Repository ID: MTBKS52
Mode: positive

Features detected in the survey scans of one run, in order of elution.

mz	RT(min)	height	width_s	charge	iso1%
110.018	13.39	3.1e1	34	-	-
117.965	13.39	1.7e1	7	-	-
101.012	13.41	1.4e1	9	-	-
138.978	13.43	2.3e1	5	-	-
184.986	13.44	7.5e1	39	-	-
186.976	13.45	3.5e1	4	-	-
165.984	13.45	2.1e1	4	-	-
143.961	13.47	6.9e1	17	-	-
223.988	13.47	3.2e1	5	-	-
137.965	13.48	1.9e1	7	-	-
101.070	13.50	2.1e1	9	-	-
313.910	13.50	1.2e1	4	-	-
165.988	13.50	2.6e1	11	-	-
145.953	13.50	2.4e1	3	-	-
158.959	13.51	2.4e1	5	-	-
128.955	13.51	1.6e1	5	-	-
113.014	13.53	3.1e1	7	-	-
141.953	13.53	2.9e1	8	-	-
186.973	13.54	3.9e1	5	-	-
243.887	13.55	3.8e1	9	-	-
443.336	13.55	1.9e1	7	-	-
143.962	13.56	7.3e1	12	-	-
580.595	13.56	1.4e1	6	-	-
223.993	13.57	3.9e1	7	-	-
115.965	13.59	3.7e1	34	-	-
137.965	13.60	1.9e1	4	-	-
140.995	13.61	4.7e1	20	-	-
101.508	13.61	1.3e1	13	-	-
113.016	13.61	3.5e1	12	-	-
154.966	13.61	2.3e1	8	-	-
101.073	13.65	3.2e1	14	-	-
101.070	13.66	2.7e1	4	-	-
113.966	13.66	2.5e1	7	-	-
141.983	13.68	3.9e1	6	-	-
243.883	13.69	3.1e1	5	-	-
506.264	13.69	1.9e1	2	-	-
184.986	13.71	7.7e1	24	-	-
138.970	13.71	1.7e1	4	-	-
165.991	13.72	2.2e1	3	-	-
178.992	13.72	1.2e1	3	-	-
182.966	13.72	6.5e1	20	-	-
158.962	13.72	3.1e1	12	-	-
137.964	13.72	1.5e1	10	-	-
290.607	13.72	1.4e1	4	-	-
128.953	13.73	1.4e1	8	-	-
101.069	13.74	2.2e1	3	-	-
483.278	13.77	2.7e1	4	-	-
270.093	13.77	2.5e1	7	-	-
506.261	13.78	2.3e1	4	-	-
157.084	13.78	1.4e1	5	-	-
465.256	13.78	6.0e1	4	-	-
223.986	13.80	3.6e1	5	-	-
466.273	13.81	1.8e1	7	-	-
165.988	13.81	1.7e1	3	-	-
790.575	13.82	1.2e1	4	-	-
592.580	13.82	1.2e1	3	-	-
483.263	13.83	2.5e1	7	-	-
448.253	13.83	1.4e1	8	-	-
101.071	13.84	2.9e1	7	-	-
138.978	13.85	1.7e1	5	-	-
223.993	13.87	3.6e1	3	-	-
302.976	13.87	1.7e1	5	-	-
566.556	13.87	1.2e1	8	-	-
541.189	13.88	2.4e1	4	-	-
101.010	13.88	1.4e1	17	-	-
429.315	13.89	2.1e1	5	-	-
550.534	13.89	1.3e1	5	-	-
447.250	13.89	5.3e1	7	-	-
312.261	13.89	4.7e1	12	-	-
243.886	13.89	3.8e1	5	-	-
146.979	13.89	1.2e1	4	-	-
243.889	13.90	4.8e1	11	-	-
539.188	13.90	3.8e1	11	-	-
113.017	13.90	3.6e1	13	-	-
101.508	13.92	1.2e1	5	-	-
165.988	13.93	2.5e1	18	-	-
646.609	13.94	1.3e1	5	-	-
115.966	13.94	3.6e1	23	-	-
245.880	13.94	1.7e1	5	-	-
554.562	13.96	1.2e1	6	-	-
243.883	13.97	3.7e1	5	-	-
183.961	13.97	1.8e1	5	-	-
117.958	13.97	1.6e1	5	-	-
184.987	13.98	7.3e1	3	-	-
113.014	13.98	3.4e1	8	-	-
158.963	13.98	2.2e1	7	-	-
141.961	13.99	3.9e1	6	-	-
145.956	13.99	3.8e1	6	-	-
494.477	13.99	1.6e1	7	-	-
487.376	13.99	1.3e1	4	-	-
156.990	14.00	1.2e1	3	-	-
464.418	14.00	1.2e1	10	-	-
223.994	14.01	4.3e1	7	-	-
154.970	14.01	2.4e1	3	-	-
590.552	14.01	1.3e1	3	-	-
552.548	14.01	1.3e1	4	-	-
182.967	14.02	6.5e1	4	-	-
648.627	14.02	1.2e1	4	-	-
449.376	14.03	1.5e1	4	-	-
114.016	14.04	1.4e1	13	-	-
